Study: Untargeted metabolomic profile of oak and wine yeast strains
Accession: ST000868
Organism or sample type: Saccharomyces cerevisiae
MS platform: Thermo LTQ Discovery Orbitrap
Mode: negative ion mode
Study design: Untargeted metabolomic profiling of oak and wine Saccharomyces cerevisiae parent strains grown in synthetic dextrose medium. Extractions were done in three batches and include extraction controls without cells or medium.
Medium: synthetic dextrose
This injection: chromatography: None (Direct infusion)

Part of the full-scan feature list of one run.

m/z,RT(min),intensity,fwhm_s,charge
311.169,0.14,9.2e4,11,-
263.476,0.14,8.4e4,5,-
88.041,0.14,7.8e4,8,-
450.800,0.14,5.9e4,4,-
280.168,0.14,5.8e4,8,-
242.177,0.14,4.5e4,8,-
243.197,0.14,4.2e4,4,-
292.896,0.14,4.1e4,2,-
149.046,0.14,3.0e4,2,-
101.025,0.15,5.2e5,11,-
78.959,0.15,4.1e5,10,-
352.833,0.15,3.6e5,7,-
271.228,0.15,3.0e5,8,1
59.014,0.15,2.2e5,8,-
98.965,0.15,1.4e5,6,-
297.244,0.15,1.1e5,7,-
87.009,0.15,1.1e5,10,-
118.051,0.15,8.6e4,4,-
195.927,0.15,5.3e4,6,-
302.534,0.15,4.4e4,6,-
83.014,0.15,4.2e4,4,-
217.909,0.15,4.1e4,6,-
287.223,0.15,3.0e4,3,-
316.875,0.15,2.9e4,4,-
194.928,0.15,5.1e6,5,-
102.057,0.15,3.1e5,12,-
299.260,0.15,2.2e5,9,1
368.808,0.15,1.8e5,6,-
196.932,0.15,7.3e4,4,-
114.057,0.15,4.4e4,5,-
104.036,0.15,3.9e4,11,-
254.079,0.15,2.7e4,3,-
113.025,0.16,4.7e5,11,-
472.782,0.16,8.9e4,6,-
127.052,0.16,8.2e4,13,-
95.014,0.16,8.1e4,8,-
488.756,0.16,7.6e4,6,-
241.012,0.16,5.3e4,9,-
356.991,0.16,5.0e4,7,-
184.986,0.16,4.3e4,9,-
218.914,0.16,4.0e4,7,-
370.804,0.16,3.9e4,4,-
317.160,0.16,3.1e4,3,-
282.953,0.16,2.9e4,6,-
504.730,0.16,2.8e4,3,-
232.884,0.17,2.0e6,7,-
85.030,0.17,1.6e5,12,-
108.997,0.17,8.7e4,8,-
316.605,0.17,3.6e4,5,-
406.764,0.17,2.9e4,5,-
118.981,0.18,1.1e5,11,-
378.073,0.18,9.6e4,5,-
132.997,0.18,9.2e4,8,-
234.883,0.18,7.1e4,5,-
158.926,0.18,3.2e4,4,-
356.903,0.18,3.2e4,4,-
194.937,0.19,6.9e5,9,-
111.009,0.19,4.8e5,4,-
379.069,0.19,3.9e5,4,-
404.045,0.19,1.3e5,5,-
234.879,0.19,9.8e4,8,-
191.020,0.19,6.2e4,9,-
280.986,0.19,4.3e4,5,-
148.992,0.19,3.5e4,9,-
96.961,0.19,1.1e7,2,-
314.980,0.19,1.7e5,7,-
393.085,0.19,1.4e5,4,-
495.043,0.19,1.1e5,8,-
206.938,0.19,9.1e4,10,-
390.791,0.19,7.4e4,6,-
205.036,0.19,3.1e4,7,-
284.013,0.19,2.9e4,2,-
259.023,0.20,2.1e5,10,-
232.893,0.20,2.0e5,9,-
285.010,0.20,1.3e5,4,-
434.930,0.20,1.3e5,6,-
272.056,0.20,1.1e5,4,-
174.938,0.20,1.1e5,9,-
224.948,0.20,1.1e5,7,-
376.945,0.20,7.5e4,8,-
254.959,0.20,7.1e4,8,-
195.892,0.20,6.5e4,7,-
321.064,0.20,6.3e4,4,-
129.020,0.20,5.7e4,6,-
363.111,0.20,4.1e4,5,-
154.999,0.20,4.0e4,3,-
221.013,0.20,3.5e4,9,-
244.014,0.20,2.9e4,4,-
94.981,0.21,1.3e6,3,-
277.024,0.21,8.3e5,3,-
277.034,0.21,4.2e5,4,-
306.077,0.21,3.2e5,11,-
128.036,0.21,2.7e5,12,-
161.046,0.21,2.1e5,13,-
134.917,0.21,2.0e5,9,-
254.866,0.21,1.8e5,7,-
270.840,0.21,1.2e5,6,-
125.025,0.21,1.0e5,4,-
450.903,0.21,9.1e4,6,-
292.822,0.21,8.8e4,6,-
